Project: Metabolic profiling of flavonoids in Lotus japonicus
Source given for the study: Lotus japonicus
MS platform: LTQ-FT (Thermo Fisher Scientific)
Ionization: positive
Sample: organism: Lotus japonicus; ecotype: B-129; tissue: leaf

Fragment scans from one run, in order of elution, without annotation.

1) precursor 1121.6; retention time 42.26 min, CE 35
457.1	0.023
615.2	0.029
863.4	0.025
975.0	0.034
994.5	0.065
1037.6	0.042
1065.6	1.000
1095.3	0.024
1095.6	0.023
1105.6	0.241

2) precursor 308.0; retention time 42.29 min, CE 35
174.9	0.125
177.0	0.149
202.0	0.332
208.0	0.082
208.9	0.109
244.0	1.000
245.0	0.234
265.9	0.717
279.9	0.953
280.9	0.125

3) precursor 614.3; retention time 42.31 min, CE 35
402.9	0.174
406.7	0.120
407.0	0.093
420.6	0.153
420.9	0.156
424.7	1.000
505.0	0.056
569.1	0.063
595.1	0.061
596.6	0.519

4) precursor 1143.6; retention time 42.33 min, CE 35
445.2	0.058
507.1	0.194
659.4	1.000
660.3	0.326
661.2	0.053
835.3	0.058
997.4	0.124
998.3	0.073
998.5	0.061
1083.5	0.077

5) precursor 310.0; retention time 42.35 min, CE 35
176.9	0.223
201.9	0.169
203.9	0.259
243.9	0.335
244.9	0.251
245.9	0.718
246.9	0.239
267.8	0.728
280.9	0.155
281.8	1.000

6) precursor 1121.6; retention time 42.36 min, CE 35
439.2	0.034
457.1	0.055
615.1	0.064
863.5	0.031
975.0	0.075
994.5	0.086
1037.7	0.049
1065.5	1.000
1095.6	0.039
1105.6	0.297

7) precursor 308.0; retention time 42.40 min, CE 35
174.9	0.101
177.0	0.166
201.9	0.382
208.0	0.089
209.0	0.128
244.0	1.000
244.9	0.271
265.8	0.635
279.9	0.882
280.9	0.150

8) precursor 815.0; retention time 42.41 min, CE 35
242.0	0.100
343.9	0.207
345.8	0.177
437.9	0.851
438.8	0.148
439.8	1.000
440.6	0.106
441.9	0.282
531.8	0.108
533.9	0.143

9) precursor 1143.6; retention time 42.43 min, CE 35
445.0	0.050
507.0	0.154
659.3	1.000
660.4	0.384
661.3	0.048
997.4	0.150
998.3	0.050
998.6	0.036
1083.5	0.087
1123.5	0.041

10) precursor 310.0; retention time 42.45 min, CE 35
176.9	0.251
203.9	0.251
243.9	0.362
245.0	0.193
246.0	0.768
247.0	0.211
267.9	0.642
280.9	0.188
281.9	1.000
282.9	0.164

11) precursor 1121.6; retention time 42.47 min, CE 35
457.2	0.035
615.2	0.050
794.9	0.023
863.4	0.030
974.9	0.033
994.4	0.077
1037.5	0.041
1065.5	1.000
1095.6	0.041
1105.6	0.244

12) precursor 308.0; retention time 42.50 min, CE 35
174.9	0.091
175.1	0.081
177.0	0.115
201.9	0.351
209.0	0.100
244.0	0.980
245.0	0.248
265.9	0.606
279.9	1.000
281.0	0.137

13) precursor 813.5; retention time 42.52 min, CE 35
437.9	0.251
439.9	0.170
680.3	0.212
680.8	0.390
736.7	0.304
737.3	1.000
737.8	0.371
788.7	0.190
802.7	0.716
803.3	0.168

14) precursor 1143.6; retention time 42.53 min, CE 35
507.0	0.153
659.4	1.000
660.4	0.365
661.2	0.061
661.5	0.063
835.3	0.045
997.5	0.158
998.5	0.063
1083.5	0.057
1123.6	0.052

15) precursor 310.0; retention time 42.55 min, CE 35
176.9	0.157
201.9	0.113
203.9	0.263
244.0	0.311
244.9	0.244
246.0	0.679
247.0	0.137
267.8	0.612
280.9	0.126
281.9	1.000

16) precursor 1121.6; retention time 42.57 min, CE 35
615.0	0.029
615.2	0.035
863.3	0.029
863.5	0.028
994.6	0.070
1037.6	0.052
1065.6	1.000
1095.5	0.032
1095.7	0.030
1105.6	0.240

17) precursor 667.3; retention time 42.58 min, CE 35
452.2	0.119
453.2	0.044
478.0	0.038
495.9	0.039
510.0	0.081
510.2	0.074
617.2	0.067
618.1	0.037
635.1	1.000
636.2	0.388

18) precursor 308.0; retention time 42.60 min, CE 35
174.9	0.134
177.0	0.144
201.9	0.303
208.0	0.104
209.0	0.137
243.9	1.000
244.9	0.261
265.8	0.631
279.9	1.000
281.0	0.097

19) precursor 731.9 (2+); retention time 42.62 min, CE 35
579.6	0.261
678.2	0.351
687.2	1.000
687.7	0.817
713.7	0.554
714.1	0.349
714.5	0.301
714.7	0.266
1029.4	0.640
1030.4	0.348

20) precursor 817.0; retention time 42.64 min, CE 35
242.0	0.076
343.8	0.072
345.9	0.152
347.8	0.083
437.9	0.377
439.9	1.000
440.9	0.162
441.9	0.395
533.9	0.124
800.9	0.068

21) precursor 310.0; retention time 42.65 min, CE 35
176.9	0.268
201.9	0.151
203.9	0.237
244.0	0.323
245.0	0.177
245.9	0.637
246.9	0.174
267.9	0.549
281.0	0.125
281.9	1.000

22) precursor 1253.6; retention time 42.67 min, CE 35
439.1	0.962
457.2	0.768
619.1	0.597
621.0	0.520
782.9	0.700
974.6	0.553
974.9	0.872
1106.7	0.713
1107.2	0.495
1120.9	1.000

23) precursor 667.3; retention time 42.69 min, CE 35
452.2	0.113
453.1	0.034
478.1	0.036
496.0	0.073
510.1	0.092
511.1	0.035
617.1	0.072
618.1	0.042
635.2	1.000
636.1	0.275

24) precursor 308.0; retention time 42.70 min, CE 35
174.9	0.121
176.9	0.149
201.8	0.357
208.0	0.070
209.0	0.102
243.9	0.924
245.0	0.250
265.8	0.597
279.9	1.000
280.9	0.133

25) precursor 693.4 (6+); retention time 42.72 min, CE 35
299.5	0.967
567.2	0.578
598.3	0.643
719.3	0.590
797.1	0.648
797.3	0.755
819.3	0.646
995.9	1.000
1033.2	0.736
1033.8	0.589

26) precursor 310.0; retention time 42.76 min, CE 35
176.9	0.245
201.9	0.160
203.9	0.236
243.9	0.299
244.9	0.197
245.9	0.646
246.9	0.225
267.8	0.556
281.0	0.170
281.9	1.000

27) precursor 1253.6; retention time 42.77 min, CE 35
421.2	0.499
439.1	0.938
439.3	0.854
457.2	0.540
764.9	0.559
782.5	0.492
782.9	0.566
975.0	0.871
1106.9	0.994
1121.0	1.000

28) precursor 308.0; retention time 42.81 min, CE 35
174.9	0.129
177.0	0.155
201.9	0.294
208.0	0.086
209.0	0.115
244.0	0.984
245.0	0.268
265.9	0.690
280.0	1.000
281.0	0.153

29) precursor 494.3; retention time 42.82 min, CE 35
447.1	0.014
459.1	1.000
460.0	0.018
477.2	0.060

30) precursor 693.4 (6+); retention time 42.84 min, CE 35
567.2	0.790
664.6	0.634
666.9	0.501
681.9	0.603
743.0	0.535
797.3	0.551
819.5	0.608
995.6	1.000
996.3	0.506
1033.4	0.744

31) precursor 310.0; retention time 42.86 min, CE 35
176.9	0.230
201.9	0.162
203.9	0.223
244.0	0.393
245.0	0.276
245.9	0.744
246.9	0.158
267.8	0.764
281.9	1.000
282.9	0.150

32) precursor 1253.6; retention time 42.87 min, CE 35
439.2	0.835
619.1	0.622
764.8	0.611
783.0	0.822
1107.0	0.719
1107.2	1.000
1120.8	0.610
1156.1	0.628
1164.6	0.607
1196.2	0.578

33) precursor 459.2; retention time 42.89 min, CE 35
154.9	0.071
175.0	0.047
193.1	0.254
211.0	1.000
212.1	0.101
405.0	0.047
423.1	0.104
440.1	0.054
440.4	0.046
441.1	0.064

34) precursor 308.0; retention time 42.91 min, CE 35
174.9	0.120
176.9	0.138
201.9	0.367
207.9	0.098
209.0	0.171
244.0	0.834
245.0	0.274
265.9	0.647
279.9	1.000
280.9	0.109

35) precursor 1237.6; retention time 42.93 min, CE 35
423.1	0.285
423.3	0.279
441.2	0.269
581.2	0.397
599.1	0.467
617.0	0.374
1090.6	0.328
1090.9	1.000
1091.2	0.963
1193.3	0.244

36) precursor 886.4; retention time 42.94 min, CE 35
261.0	0.311
330.1	1.000
331.1	0.229
702.0	0.538
702.9	0.270
771.2	0.341
799.1	0.377
829.2	0.383
868.2	0.320
870.4	0.230

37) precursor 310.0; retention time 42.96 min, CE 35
176.9	0.167
201.9	0.122
203.8	0.245
243.9	0.250
244.9	0.163
246.0	0.586
246.9	0.159
267.8	0.560
281.9	1.000
282.9	0.140

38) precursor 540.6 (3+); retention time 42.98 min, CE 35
491.1	0.182
491.4	0.114
509.5	0.152
509.9	0.091
525.5	0.116
679.7	0.069
736.3	1.000
736.8	0.838
737.2	0.379
737.8	0.087

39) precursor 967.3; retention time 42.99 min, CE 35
287.0	0.678
337.1	0.081
372.6	0.064
433.0	1.000
507.1	0.074
803.1	0.087
925.7	0.074
933.6	0.077
947.4	0.063
948.3	0.062

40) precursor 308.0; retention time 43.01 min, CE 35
175.0	0.125
177.0	0.099
201.9	0.375
209.0	0.109
243.9	1.000
244.9	0.252
265.8	0.624
280.0	0.934
280.8	0.116
281.0	0.124

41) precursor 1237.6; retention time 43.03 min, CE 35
423.2	0.376
581.2	0.559
599.2	1.000
617.0	0.825
973.5	0.522
1090.5	0.346
1091.0	0.790
1192.3	0.336
1216.3	0.340
1221.0	0.356

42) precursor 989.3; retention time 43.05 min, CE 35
539.2	0.022
557.1	0.490
558.2	0.106
559.1	0.032
843.2	1.000
844.1	0.433
845.2	0.100
943.0	0.023
943.2	0.024
970.3	0.022

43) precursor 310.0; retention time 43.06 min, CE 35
177.0	0.192
201.9	0.167
203.8	0.209
243.9	0.294
244.9	0.263
245.9	0.670
246.8	0.165
247.0	0.191
267.8	0.702
282.0	1.000

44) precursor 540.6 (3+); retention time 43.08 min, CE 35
481.8	0.048
491.2	0.191
491.6	0.139
497.5	0.051
509.7	0.157
525.5	0.114
679.7	0.076
736.3	1.000
736.9	0.738
737.8	0.081

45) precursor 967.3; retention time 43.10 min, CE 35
287.0	0.709
337.1	0.054
354.9	0.020
355.1	0.026
433.0	1.000
594.6	0.040
594.9	0.048
803.0	0.019
947.1	0.018
948.2	0.018

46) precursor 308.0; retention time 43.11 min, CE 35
175.0	0.164
176.9	0.071
201.8	0.302
207.9	0.102
208.9	0.158
243.9	0.884
245.0	0.230
265.9	0.690
279.9	1.000
280.9	0.141

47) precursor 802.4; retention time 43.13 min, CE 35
428.3	0.148
446.3	0.346
447.2	0.037
464.2	1.000
465.2	0.106
622.2	0.047
626.1	0.136
764.9	0.041
783.2	0.037
784.2	0.098

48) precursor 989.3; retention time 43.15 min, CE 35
395.1	0.017
539.2	0.016
557.1	0.431
558.2	0.144
559.2	0.032
843.2	1.000
844.2	0.457
845.2	0.116
970.3	0.011
971.1	0.012

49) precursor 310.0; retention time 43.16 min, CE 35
176.9	0.177
201.8	0.139
203.9	0.209
244.0	0.318
245.0	0.207
246.0	0.628
247.0	0.164
267.8	0.697
281.0	0.118
281.9	1.000

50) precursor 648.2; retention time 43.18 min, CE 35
230.7	0.462
231.0	0.536
248.9	0.443
388.5	0.269
388.9	0.753
406.8	1.000
424.8	0.974
473.2	0.326
615.2	0.549
616.0	0.314

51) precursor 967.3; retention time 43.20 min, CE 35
287.0	0.735
337.0	0.092
355.0	0.038
372.9	0.023
433.0	1.000
534.9	0.029
594.9	0.066
923.3	0.023
947.1	0.024
949.2	0.025

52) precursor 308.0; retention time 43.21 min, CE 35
176.9	0.089
201.9	0.347
208.0	0.078
209.0	0.099
244.0	1.000
245.0	0.276
265.9	0.670
266.8	0.089
279.9	0.864
280.9	0.129

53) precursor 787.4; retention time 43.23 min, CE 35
327.2	0.247
378.9	0.176
503.1	0.246
520.8	0.262
521.1	0.362
539.0	0.359
750.7	0.201
751.2	0.316
768.3	0.207
769.0	1.000

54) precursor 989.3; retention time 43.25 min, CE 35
513.1	0.043
557.2	0.468
558.2	0.093
559.3	0.028
843.1	1.000
844.1	0.350
845.2	0.102
943.2	0.021
945.2	0.022
970.2	0.015

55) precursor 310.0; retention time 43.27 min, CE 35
176.9	0.211
201.9	0.135
203.9	0.227
243.9	0.323
245.0	0.202
245.9	0.713
246.9	0.141
267.8	0.728
280.9	0.118
281.9	1.000

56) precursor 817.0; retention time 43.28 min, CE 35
242.0	0.101
343.9	0.122
345.9	0.207
347.9	0.102
437.9	0.460
439.9	1.000
440.9	0.203
441.9	0.459
533.8	0.123
534.0	0.112

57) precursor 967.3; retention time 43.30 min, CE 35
287.0	0.743
337.2	0.092
355.0	0.024
372.9	0.022
433.0	1.000
534.7	0.025
534.9	0.022
594.8	0.073
867.0	0.027
948.6	0.023

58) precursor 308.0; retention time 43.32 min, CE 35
174.9	0.118
177.0	0.100
201.9	0.381
208.0	0.090
209.0	0.126
243.9	0.984
245.0	0.256
265.8	0.611
279.9	1.000
281.0	0.140

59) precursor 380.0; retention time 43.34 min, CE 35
310.0	0.111
311.0	0.389
311.9	1.000
312.9	0.099

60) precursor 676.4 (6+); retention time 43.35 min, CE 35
299.7	0.941
713.3	0.655
713.7	1.000
714.1	0.754
776.7	0.979
796.7	0.674
961.1	0.884
961.5	0.981
961.8	0.866
999.4	0.745

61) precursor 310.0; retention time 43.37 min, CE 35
176.9	0.187
201.9	0.160
203.9	0.254
244.0	0.337
245.0	0.224
246.0	0.661
246.9	0.137
267.9	0.636
280.9	0.147
281.9	1.000

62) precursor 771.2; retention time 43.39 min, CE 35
338.8	0.058
339.1	0.078
433.0	0.107
607.2	0.077
624.8	1.000
734.9	0.086
735.1	0.074
738.1	0.056
752.9	0.085
753.4	0.053

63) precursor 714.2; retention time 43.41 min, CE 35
273.1	0.348
297.0	0.634
315.0	0.299
339.0	0.376
381.0	0.438
466.9	0.262
484.9	1.000
502.9	0.393
520.6	0.272
643.0	0.242

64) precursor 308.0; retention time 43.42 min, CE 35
174.8	0.082
177.0	0.074
201.9	0.309
208.0	0.085
208.9	0.102
244.0	0.894
245.0	0.253
265.9	0.647
279.9	1.000
280.8	0.097

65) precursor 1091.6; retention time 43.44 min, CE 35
439.2	0.691
457.2	0.309
597.2	0.593
615.0	1.000
615.3	0.640
753.1	0.307
764.6	0.501
764.9	0.559
782.7	0.269
944.8	0.442

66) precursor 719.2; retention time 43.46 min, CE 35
402.8	0.018
403.0	0.014
447.0	0.011
499.1	0.466
500.1	0.110
543.1	1.000
544.0	0.253
675.1	0.140
676.0	0.052

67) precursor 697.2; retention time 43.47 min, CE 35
297.0	0.779
339.1	0.502
467.0	0.581
484.6	0.623
484.9	1.000
502.9	0.831
520.8	1.000
642.9	0.637
660.8	0.484
678.9	0.664

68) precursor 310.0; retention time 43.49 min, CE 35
177.0	0.190
201.9	0.145
203.9	0.275
243.9	0.334
244.9	0.187
245.9	0.626
246.9	0.181
267.8	0.689
280.9	0.133
281.9	1.000

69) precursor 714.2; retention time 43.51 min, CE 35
273.1	0.349
297.0	0.795
315.0	0.286
339.0	0.591
381.0	0.517
454.9	0.245
467.0	0.368
485.0	1.000
503.0	0.318
520.8	0.336

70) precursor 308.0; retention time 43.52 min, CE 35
175.0	0.117
177.0	0.097
201.9	0.315
208.0	0.074
209.0	0.114
244.0	1.000
245.0	0.216
265.9	0.621
279.9	0.989
281.0	0.116

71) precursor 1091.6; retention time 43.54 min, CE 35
421.1	0.217
421.3	0.318
439.2	0.429
457.1	0.276
597.2	0.360
614.9	0.646
615.2	0.750
764.8	0.305
765.1	0.260
945.0	1.000

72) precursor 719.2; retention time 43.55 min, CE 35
403.0	0.015
447.0	0.019
499.1	0.569
500.2	0.158
543.2	1.000
544.1	0.284
545.1	0.015
675.1	0.158
676.0	0.043
676.2	0.042

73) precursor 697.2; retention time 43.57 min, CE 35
297.0	0.711
466.9	0.470
485.0	0.907
502.9	1.000
520.6	0.600
520.9	0.655
538.1	0.482
625.0	0.400
642.8	0.472
679.0	0.625

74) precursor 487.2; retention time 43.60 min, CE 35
203.0	0.024
258.9	0.015
277.0	0.030
325.1	0.099
326.1	0.021
443.2	1.000
444.2	0.231
445.0	0.025
445.2	0.021
469.1	0.068

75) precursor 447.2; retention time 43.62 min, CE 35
210.9	0.150
267.0	0.711
285.2	1.000
309.1	0.173
313.1	0.109
327.1	0.192
393.1	0.286
411.1	0.802
412.1	0.133
429.1	0.704

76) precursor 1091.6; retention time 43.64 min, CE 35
421.0	0.140
421.3	0.282
439.0	0.239
439.3	0.258
457.2	0.184
597.0	0.169
597.2	0.186
615.1	0.451
764.8	0.200
945.0	1.000

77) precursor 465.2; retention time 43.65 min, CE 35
285.1	0.313
302.4	0.017
302.9	0.071
317.2	0.019
385.0	0.020
407.1	0.015
416.0	0.015
420.0	0.015
446.0	0.035
447.1	1.000

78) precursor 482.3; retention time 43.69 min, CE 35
285.1	0.176
302.5	0.018
302.9	0.033
437.1	0.022
437.3	0.024
439.9	0.057
441.9	0.024
447.1	1.000
464.7	0.469

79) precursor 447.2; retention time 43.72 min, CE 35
183.0	0.127
211.0	0.165
267.1	0.915
285.1	1.000
309.1	0.144
327.1	0.238
393.1	0.241
411.1	0.981
412.1	0.138
429.1	0.749

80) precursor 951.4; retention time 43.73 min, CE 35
443.2	0.024
487.2	1.000

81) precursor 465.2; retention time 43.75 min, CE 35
285.1	0.363
299.0	0.020
303.0	0.073
376.1	0.029
383.7	0.022
387.3	0.023
388.2	0.019
446.1	0.025
447.1	1.000
456.9	0.024

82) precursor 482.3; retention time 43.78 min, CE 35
285.1	0.114
302.8	0.039
437.2	0.016
439.9	0.173
441.0	0.029
441.8	0.077
447.1	1.000
459.4	0.014
463.5	0.018
464.7	0.489

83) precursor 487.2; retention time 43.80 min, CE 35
202.9	0.016
258.9	0.027
277.0	0.028
325.1	0.103
326.2	0.028
443.2	1.000
444.2	0.258
445.2	0.025
469.1	0.056
469.3	0.066

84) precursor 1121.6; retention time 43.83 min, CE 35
863.4	0.023
898.4	0.012
948.6	0.012
994.5	0.070
1037.6	0.047
1061.5	0.018
1065.6	1.000
1095.2	0.012
1095.6	0.036
1105.6	0.248

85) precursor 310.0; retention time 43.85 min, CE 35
176.9	0.166
201.9	0.146
203.9	0.261
244.0	0.371
245.0	0.198
246.0	0.689
247.0	0.172
267.9	0.644
280.9	0.153
281.9	1.000

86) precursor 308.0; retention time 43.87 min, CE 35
174.9	0.093
177.0	0.094
201.9	0.358
209.0	0.110
244.0	1.000
245.0	0.272
265.9	0.665
266.8	0.088
279.9	0.920
280.9	0.153

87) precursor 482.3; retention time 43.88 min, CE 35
285.1	0.100
288.9	0.312
439.8	1.000
440.9	0.197
441.9	0.536
447.1	0.646
457.3	0.070
457.7	0.045
463.1	0.125
464.7	0.275

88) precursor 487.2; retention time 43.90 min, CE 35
259.1	0.018
277.0	0.029
325.1	0.121
326.2	0.022
443.1	1.000
444.1	0.214
444.9	0.023
445.1	0.028
469.1	0.071
470.1	0.026

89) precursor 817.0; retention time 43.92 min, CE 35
242.0	0.079
343.9	0.131
345.9	0.134
437.9	0.322
438.9	0.105
439.9	1.000
440.9	0.149
441.9	0.445
531.9	0.071
533.9	0.109

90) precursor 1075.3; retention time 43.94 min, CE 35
811.2	0.658
842.3	0.765
1000.7	1.000
1015.3	0.643
1027.8	0.608
1032.6	0.657
1042.0	0.696
1048.9	0.655
1050.3	0.737
1052.8	0.906

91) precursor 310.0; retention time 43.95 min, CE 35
176.9	0.271
203.9	0.257
244.0	0.306
245.0	0.265
246.0	0.723
246.9	0.150
247.1	0.143
267.9	0.637
281.9	1.000
282.9	0.152

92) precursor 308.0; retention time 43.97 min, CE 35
174.9	0.135
177.0	0.079
201.9	0.319
208.0	0.085
208.9	0.108
244.0	0.969
245.0	0.320
265.9	0.695
279.9	1.000
280.9	0.135

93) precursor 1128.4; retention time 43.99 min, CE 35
1044.9	0.070
1067.6	0.123
1068.6	1.000
1069.6	0.192
1074.8	0.075
1098.7	0.070
1108.6	0.278
1108.8	0.243
1109.4	0.062
1109.8	0.074

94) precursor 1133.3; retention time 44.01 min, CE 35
936.1	0.074
1071.2	0.084
1072.3	0.059
1085.2	0.180
1086.2	0.095
1089.3	1.000
1090.3	0.659
1091.3	0.099
1115.2	0.375
1116.2	0.202

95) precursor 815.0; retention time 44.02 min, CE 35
241.9	0.144
343.9	0.199
345.9	0.179
437.9	0.858
439.0	0.154
439.9	1.000
440.9	0.100
441.9	0.231
531.9	0.132
533.9	0.177

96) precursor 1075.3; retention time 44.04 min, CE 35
327.1	0.456
339.2	0.451
722.5	0.440
870.7	0.646
947.8	0.540
1044.4	0.507
1045.0	1.000
1049.9	0.549
1050.4	0.433
1057.0	0.626

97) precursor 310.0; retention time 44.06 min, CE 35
177.0	0.158
201.9	0.135
203.9	0.211
243.9	0.312
244.8	0.129
245.0	0.180
246.0	0.555
247.0	0.154
267.9	0.499
281.9	1.000

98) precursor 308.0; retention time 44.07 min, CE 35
174.9	0.097
176.9	0.130
201.8	0.341
208.0	0.088
209.0	0.127
243.9	0.970
245.0	0.201
265.8	0.562
279.9	1.000
281.0	0.125

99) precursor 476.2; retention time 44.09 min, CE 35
175.1	1.000
193.0	0.613
211.0	0.632
422.9	0.137
423.1	0.121
440.6	0.423
441.0	0.417
458.2	0.331
458.7	0.815
458.9	0.845

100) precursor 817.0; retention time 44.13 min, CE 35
241.9	0.092
343.9	0.100
345.9	0.209
437.9	0.527
439.9	1.000
440.9	0.139
441.8	0.533
442.8	0.067
533.9	0.162
535.8	0.068

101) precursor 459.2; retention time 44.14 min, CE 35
133.0	0.088
175.0	1.000
193.0	0.444
211.0	0.460
422.6	0.047
422.9	0.083
440.3	0.111
440.7	0.119
441.0	0.103
443.9	0.075

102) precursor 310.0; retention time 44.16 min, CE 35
176.9	0.174
203.9	0.226
244.0	0.311
245.0	0.185
246.0	0.645
246.9	0.218
267.9	0.589
280.9	0.120
281.9	1.000
282.8	0.128

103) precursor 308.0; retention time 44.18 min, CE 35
174.9	0.115
176.9	0.074
201.9	0.309
208.0	0.089
209.0	0.145
243.9	0.831
245.0	0.227
265.8	0.673
279.9	1.000
280.9	0.116

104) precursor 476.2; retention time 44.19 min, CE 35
175.0	1.000
193.0	0.575
211.0	0.764
248.8	0.089
423.0	0.174
440.1	0.134
440.8	0.465
441.8	0.050
458.7	0.866
459.7	0.052

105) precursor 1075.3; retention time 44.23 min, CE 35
339.0	0.469
485.0	0.304
791.2	0.488
1020.4	0.446
1043.1	0.475
1044.9	0.347
1045.1	0.405
1053.4	0.438
1056.3	1.000
1057.1	0.484

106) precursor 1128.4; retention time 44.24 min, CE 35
997.7	0.091
1044.8	0.084
1045.0	0.077
1067.5	0.116
1067.8	0.106
1068.6	1.000
1069.6	0.177
1074.9	0.078
1095.9	0.083
1108.6	0.263

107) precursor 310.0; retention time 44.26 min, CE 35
176.9	0.197
203.9	0.211
243.9	0.251
244.9	0.177
245.9	0.560
247.0	0.154
267.8	0.555
281.0	0.107
281.9	1.000
282.9	0.102

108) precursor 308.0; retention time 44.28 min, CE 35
174.8	0.122
177.0	0.074
201.9	0.317
208.0	0.076
209.1	0.139
243.9	1.000
245.0	0.284
265.8	0.757
279.9	0.935
280.9	0.115

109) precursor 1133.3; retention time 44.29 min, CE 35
731.0	0.063
1071.3	0.075
1072.2	0.059
1085.3	0.143
1089.2	1.000
1090.3	0.629
1091.1	0.092
1091.4	0.067
1115.2	0.344
1116.2	0.186

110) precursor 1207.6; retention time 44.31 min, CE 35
421.2	0.254
439.3	0.422
597.1	0.210
597.3	0.194
614.8	0.222
615.2	0.353
687.1	0.158
704.6	0.099
880.8	0.159
1060.8	1.000

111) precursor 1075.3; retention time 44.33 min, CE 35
327.0	0.578
339.0	0.825
664.9	0.551
797.1	0.516
1044.9	0.855
1045.1	0.915
1045.3	0.924
1047.0	0.676
1056.0	0.547
1057.2	1.000

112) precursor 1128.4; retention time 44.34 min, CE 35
997.5	0.051
1044.6	0.059
1045.0	0.059
1067.7	0.128
1068.6	1.000
1069.5	0.165
1074.7	0.101
1075.1	0.074
1108.6	0.218
1109.7	0.063

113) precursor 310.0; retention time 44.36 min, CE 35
176.9	0.174
201.9	0.125
203.9	0.207
243.9	0.269
244.9	0.230
245.9	0.674
247.0	0.211
267.8	0.624
280.9	0.138
281.9	1.000

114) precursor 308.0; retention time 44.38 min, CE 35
174.9	0.104
177.0	0.104
201.9	0.299
208.0	0.090
209.0	0.108
244.0	0.816
244.9	0.251
265.9	0.574
279.9	1.000
280.8	0.140

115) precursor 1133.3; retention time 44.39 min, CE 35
936.1	0.082
1071.4	0.124
1085.2	0.153
1086.1	0.078
1089.3	1.000
1090.3	0.591
1091.3	0.099
1103.2	0.078
1115.2	0.424
1116.2	0.215

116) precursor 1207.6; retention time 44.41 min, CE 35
421.1	0.511
438.8	0.417
439.1	0.388
439.3	0.483
615.0	0.405
615.3	1.000
705.0	0.382
1060.9	0.700
1171.0	0.452
1172.8	0.598

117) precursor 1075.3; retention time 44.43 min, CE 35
503.1	0.528
801.3	0.545
944.9	1.000
999.0	0.773
1027.0	0.795
1044.7	0.577
1044.9	0.593
1045.1	0.734
1057.4	0.528
1059.5	0.592

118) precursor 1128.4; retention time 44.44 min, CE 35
997.7	0.072
1044.9	0.069
1067.4	0.156
1067.8	0.120
1068.5	1.000
1069.5	0.208
1070.5	0.069
1074.9	0.099
1108.5	0.291
1109.6	0.078
